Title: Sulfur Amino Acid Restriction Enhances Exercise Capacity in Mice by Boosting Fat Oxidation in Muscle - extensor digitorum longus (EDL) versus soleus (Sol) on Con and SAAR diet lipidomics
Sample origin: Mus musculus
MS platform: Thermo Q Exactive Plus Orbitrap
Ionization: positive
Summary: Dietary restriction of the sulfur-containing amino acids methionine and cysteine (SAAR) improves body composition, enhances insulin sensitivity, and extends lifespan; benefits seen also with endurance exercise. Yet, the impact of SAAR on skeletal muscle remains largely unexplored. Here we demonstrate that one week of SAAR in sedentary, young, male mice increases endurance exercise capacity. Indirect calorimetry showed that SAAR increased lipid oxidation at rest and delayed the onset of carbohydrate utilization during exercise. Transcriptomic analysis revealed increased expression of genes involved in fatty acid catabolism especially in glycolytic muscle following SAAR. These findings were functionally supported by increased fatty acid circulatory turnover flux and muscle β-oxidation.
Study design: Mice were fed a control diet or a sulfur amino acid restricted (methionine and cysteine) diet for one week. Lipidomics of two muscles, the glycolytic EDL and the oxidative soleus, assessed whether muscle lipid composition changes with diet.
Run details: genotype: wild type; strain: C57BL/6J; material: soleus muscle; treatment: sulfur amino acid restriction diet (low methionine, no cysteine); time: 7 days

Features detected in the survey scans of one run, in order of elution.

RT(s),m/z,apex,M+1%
884,860.665,7.6e4,-
884,484.384,7.1e4,-
886,844.581,1.6e5,-
886,495.440,9.5e4,-
886,833.717,9.3e4,-
886,824.557,8.9e4,-
886,680.577,7.7e4,-
887,720.590,3.7e5,46
887,833.084,2.0e5,45
887,726.539,1.7e5,45
887,289.292,1.2e5,-
887,288.253,1.2e5,-
887,394.346,1.1e5,-
887,613.566,1.1e5,-
887,630.592,1.0e5,-
887,648.462,8.3e4,-
887,284.330,7.8e4,-
888,772.525,2.5e5,-
888,426.336,2.4e5,37
888,675.677,8.7e4,-
888,798.764,7.0e4,-
888,987.887,6.7e4,-
890,774.600,4.6e5,47
890,679.375,3.8e5,34
890,791.706,2.9e5,34
890,752.560,1.8e5,72
890,874.760,1.7e5,-
890,445.367,1.0e5,-
890,882.596,7.4e4,-
891,860.615,6.8e5,56
891,669.619,9.1e4,-
891,888.774,8.9e4,-
891,552.483,8.6e4,-
891,627.476,7.5e4,-
891,482.492,7.1e4,-
893,820.584,1.9e5,-
893,786.708,1.2e5,-
893,465.466,1.2e5,-
893,982.861,8.1e4,-
894,466.258,4.5e5,-
894,495.404,3.9e5,27
894,744.589,3.4e5,48
894,556.493,2.7e5,32
894,741.686,2.3e5,44
894,834.728,2.1e5,48
894,343.295,1.6e5,-
894,791.839,1.4e5,-
894,705.630,1.3e5,-
894,697.644,1.3e5,-
894,787.704,1.2e5,-
894,606.509,1.1e5,-
894,371.326,1.1e5,-
894,891.657,1.0e5,-
894,589.460,9.4e4,-
894,396.419,9.2e4,-
894,719.620,8.5e4,-
894,388.253,8.5e4,-
894,804.717,8.5e4,-
894,701.026,8.1e4,-
895,651.534,5.3e5,41
895,781.692,3.5e5,-
895,811.702,2.6e5,52
895,879.657,2.0e5,-
895,909.668,1.8e5,70
895,461.289,1.4e5,-
895,651.509,1.1e5,-
895,253.143,9.5e4,-
895,875.763,8.3e4,-
895,706.495,8.0e4,-
895,731.657,7.4e4,-
897,830.509,4.8e5,47
897,680.480,3.6e5,39
897,439.251,3.5e5,-
897,639.374,1.6e5,-
897,705.613,1.5e5,57
897,793.264,1.4e5,-
897,820.621,9.1e4,-
897,702.212,8.5e4,-
898,798.690,5.1e5,27
898,784.676,4.5e5,28
898,708.510,3.6e5,50
898,762.543,3.5e5,35
898,624.417,1.8e5,41
898,724.506,1.6e5,-
898,712.680,1.4e5,-
898,778.723,1.3e5,-
898,795.706,1.2e5,-
898,436.232,1.1e5,-
898,647.557,1.0e5,-
898,467.409,8.3e4,-
898,531.271,7.7e4,-
898,344.315,7.2e4,-
900,791.733,2.5e5,-
900,475.378,1.5e5,-
900,642.603,1.5e5,-
900,724.680,1.3e5,-
900,706.561,1.2e5,-
900,521.456,9.4e4,-
900,560.394,9.2e4,-
900,665.579,8.6e4,-
900,792.709,8.1e4,-
900,352.320,7.9e4,-
900,921.494,7.7e4,-
900,647.422,7.2e4,-
901,766.535,3.2e5,47
901,545.456,1.1e5,-
901,478.279,9.8e4,-
901,891.893,7.6e4,-
902,818.568,4.6e5,65
902,540.462,2.8e5,-
902,698.368,2.4e5,-
902,550.217,1.7e5,-
902,610.541,1.4e5,-
902,754.431,7.6e4,-
902,726.708,7.3e4,-
902,831.774,7.2e4,-
904,610.624,6.4e5,43
904,636.640,6.1e5,46
904,582.592,2.7e5,46
904,847.732,2.2e5,-
904,547.399,1.9e5,-
904,639.581,1.5e5,-
904,710.713,7.8e4,-
905,559.517,5.0e5,44
905,282.279,4.1e5,23
905,784.582,3.2e5,41
905,363.156,1.2e5,-
905,530.403,1.1e5,-
905,658.510,6.8e4,-
907,818.604,5.5e5,52
907,834.374,1.7e5,-
907,595.588,8.3e4,-
907,490.228,7.6e4,-
908,702.544,6.8e5,44
908,859.601,2.4e5,-
908,800.615,2.4e5,60
908,647.458,2.1e5,-
908,724.525,1.9e5,-
908,870.597,1.8e5,47
908,873.421,1.7e5,-
908,587.464,1.6e5,-
908,819.375,1.2e5,-
908,471.213,1.0e5,-
908,561.450,9.6e4,-
909,632.527,3.3e5,44
909,423.213,2.6e5,26
909,824.616,1.4e5,56
909,479.409,1.3e5,-
909,429.320,1.1e5,-
909,454.108,8.4e4,-
909,259.282,8.3e4,-
911,636.556,4.4e5,35
911,662.571,2.6e5,44
911,587.337,2.3e5,-
911,585.449,1.4e5,-
912,664.588,2.9e5,-
912,659.478,2.8e5,48
912,785.653,2.0e5,56
912,580.493,1.7e5,-
912,771.716,1.2e5,-
912,876.801,1.2e5,-
912,645.520,1.1e5,-
912,427.395,9.9e4,-
914,862.631,4.3e5,-
914,820.621,3.6e5,54
914,686.212,2.3e5,-
914,652.659,1.4e5,-
914,635.633,1.3e5,-
914,688.210,1.3e5,-
914,377.195,1.1e5,-
914,686.556,1.1e5,-
914,755.702,8.9e4,-
914,510.524,8.8e4,-
914,657.615,8.2e4,-
914,772.617,7.4e4,-
914,382.170,6.8e4,-
914,311.313,6.6e4,-
915,770.569,3.7e5,57
915,702.235,1.8e5,-
915,784.313,1.1e5,-
915,704.231,1.1e5,-
915,409.382,7.8e4,-
915,596.509,7.2e4,-
916,833.651,1.8e5,49
916,720.554,1.5e5,-
916,751.071,8.9e4,-
916,696.648,7.3e4,-
918,805.748,1.1e5,-
918,762.769,9.7e4,-
918,495.404,9.3e4,-
918,656.525,8.8e4,-
918,877.804,8.0e4,-
919,828.551,3.5e5,53
919,758.568,1.2e5,-
919,692.691,1.1e5,-
921,816.550,6.7e5,45
921,613.480,3.4e5,64
921,820.522,3.4e5,55
921,770.761,1.4e5,-
921,690.603,1.0e5,-
921,603.607,1.0e5,-
921,898.785,9.6e4,-
921,709.025,9.2e4,-
921,783.573,8.7e4,-
921,311.258,8.4e4,-
922,647.422,3.1e5,52
922,634.576,2.7e5,-
922,734.526,2.0e5,58
922,773.652,1.8e5,56
922,838.533,1.4e5,-
922,860.614,1.1e5,-
922,569.453,1.1e5,-
922,748.543,1.0e5,-
922,592.529,9.5e4,-
922,441.412,8.2e4,-
922,446.347,7.6e4,-
924,621.629,5.2e5,44
924,622.649,3.9e5,49
924,728.558,3.8e5,45
924,713.531,3.0e5,41
924,619.515,2.6e5,-
924,874.784,1.7e5,-
924,781.459,1.6e5,-
924,646.576,1.4e5,-
924,692.728,1.4e5,-
924,620.560,1.4e5,-
924,570.509,1.2e5,-
924,682.562,9.6e4,-
924,650.004,8.2e4,-
924,574.316,7.7e4,-
924,657.994,7.3e4,-
925,753.562,4.3e5,25
925,725.396,3.1e5,-
925,708.733,2.2e5,41
925,605.623,1.9e5,-
925,467.262,1.7e5,-
925,848.769,1.1e5,-
925,902.816,1.0e5,-
925,784.777,9.2e4,-
925,722.749,8.7e4,-
926,746.569,6.6e5,45
926,683.350,2.3e5,-
926,691.014,1.3e5,-
926,609.592,9.2e4,-
926,671.608,7.8e4,-
926,256.263,7.2e4,-
926,640.535,7.0e4,-
928,708.576,4.8e5,-
928,458.362,3.1e5,32
928,679.449,2.7e5,46
928,740.265,2.4e5,-
928,799.667,2.0e5,-
928,696.474,1.3e5,-
928,749.228,9.7e4,-
928,817.757,8.5e4,-
928,623.386,7.6e4,-
928,280.162,6.9e4,-
929,766.553,3.3e5,53
929,565.436,3.2e5,38
929,720.795,2.6e5,50
929,604.497,2.3e5,42
929,529.461,1.7e5,-
929,754.281,1.3e5,-
929,563.227,1.2e5,-
929,890.889,1.2e5,-
929,551.551,8.0e4,-
931,618.512,6.5e5,-
931,548.540,5.8e5,37
931,627.451,5.5e5,49
931,862.631,4.5e5,61
931,558.509,4.1e5,-
931,588.532,2.4e5,-
931,544.418,1.9e5,36
931,714.556,1.9e5,-
931,891.337,1.6e5,-
931,565.566,1.4e5,-
931,647.571,1.2e5,-
931,754.765,1.2e5,-
931,496.508,1.0e5,-
931,531.440,1.0e5,-
931,850.786,8.9e4,-
931,279.231,8.2e4,-
931,831.774,7.5e4,-
931,726.708,7.3e4,-
932,714.686,4.5e5,51
932,709.579,2.6e5,-
932,740.703,2.6e5,57
932,800.552,2.4e5,66
932,682.541,1.8e5,-
932,816.754,1.3e5,-
932,493.408,9.6e4,-
932,614.496,9.3e4,-
932,896.292,9.2e4,-
932,916.905,9.0e4,-
932,809.489,8.7e4,-
932,448.350,6.7e4,-
933,742.718,6.6e5,50
933,796.584,3.2e5,48
933,479.482,1.7e5,-
933,726.399,1.3e5,-
933,432.347,1.2e5,-
933,400.180,1.2e5,-
933,527.392,9.8e4,-
933,679.634,6.8e4,-
935,639.496,3.8e5,-
935,640.586,1.2e5,-
935,700.571,1.1e5,-
935,458.347,7.7e4,-
936,523.472,2.9e5,31
936,769.717,2.2e5,-
936,590.426,1.4e5,-
936,748.827,6.8e4,-
936,760.584,6.7e4,-
938,707.405,5.0e5,-
938,800.673,1.4e5,-
939,365.105,3.8e5,-
939,788.519,3.7e5,-
939,607.370,2.9e5,-
939,804.603,1.8e5,-
940,850.609,5.7e5,-
940,806.619,5.6e5,44
940,749.897,4.5e5,-
940,633.401,4.4e5,-
940,763.902,2.7e5,-
940,661.819,2.5e5,-
940,775.515,1.5e5,-
942,820.583,5.6e5,-
942,701.409,4.9e5,-
942,363.171,4.8e5,-
942,738.521,4.6e5,-
942,499.260,4.5e5,-
942,387.134,4.4e5,-
942,817.562,3.8e5,70
942,681.045,3.7e5,-
942,776.536,3.6e5,-
942,748.541,3.5e5,-
942,761.500,3.3e5,-
942,553.310,3.1e5,-
942,819.586,2.9e5,-
942,787.552,2.4e5,-
942,663.207,2.1e5,-
942,737.181,1.3e5,-
942,665.090,1.2e5,-
942,479.201,1.1e5,-
943,787.514,6.2e5,-
943,555.323,5.2e5,-
943,749.908,4.7e5,-
943,892.692,4.6e5,-
943,702.411,3.7e5,-
943,920.723,3.6e5,-
943,679.913,3.5e5,-
943,765.247,3.3e5,45
943,794.583,3.2e5,36
943,786.519,3.0e5,-
943,589.479,3.0e5,-
943,772.583,2.5e5,-
945,751.215,5.7e5,52
945,789.531,4.7e5,31
945,864.625,3.2e5,76
945,624.236,2.9e5,-
945,669.617,2.3e5,-
946,818.583,4.5e5,-
946,851.612,2.6e5,-
946,500.263,2.1e5,-
946,777.539,2.0e5,-
947,809.648,4.2e5,50
947,700.606,3.6e5,-
947,893.696,3.1e5,-
947,715.661,9.4e4,-
949,684.639,5.1e5,-
949,684.576,3.9e5,-
949,549.487,2.8e5,-
949,311.257,2.1e5,-
949,750.910,2.0e5,-
949,921.727,1.9e5,-
950,483.271,3.1e5,-
950,523.435,3.0e5,-
950,638.627,2.1e5,-
950,965.912,1.7e5,-
950,386.341,1.6e5,-
950,471.213,1.5e5,-
950,540.447,1.3e5,-
952,666.599,4.4e5,-
952,790.630,1.6e5,-
952,538.881,1.6e5,-
952,718.293,1.3e5,-
952,454.367,1.3e5,-
952,711.380,1.1e5,-
952,647.644,1.1e5,-
953,779.442,6.6e5,37
953,310.310,5.0e5,26
953,730.573,3.5e5,-
953,754.717,3.5e5,62
953,788.750,2.8e5,-
953,610.624,2.4e5,53
953,740.704,2.0e5,-
953,689.532,1.9e5,-
953,639.581,1.3e5,-
953,371.315,9.3e4,-
953,344.227,8.7e4,-
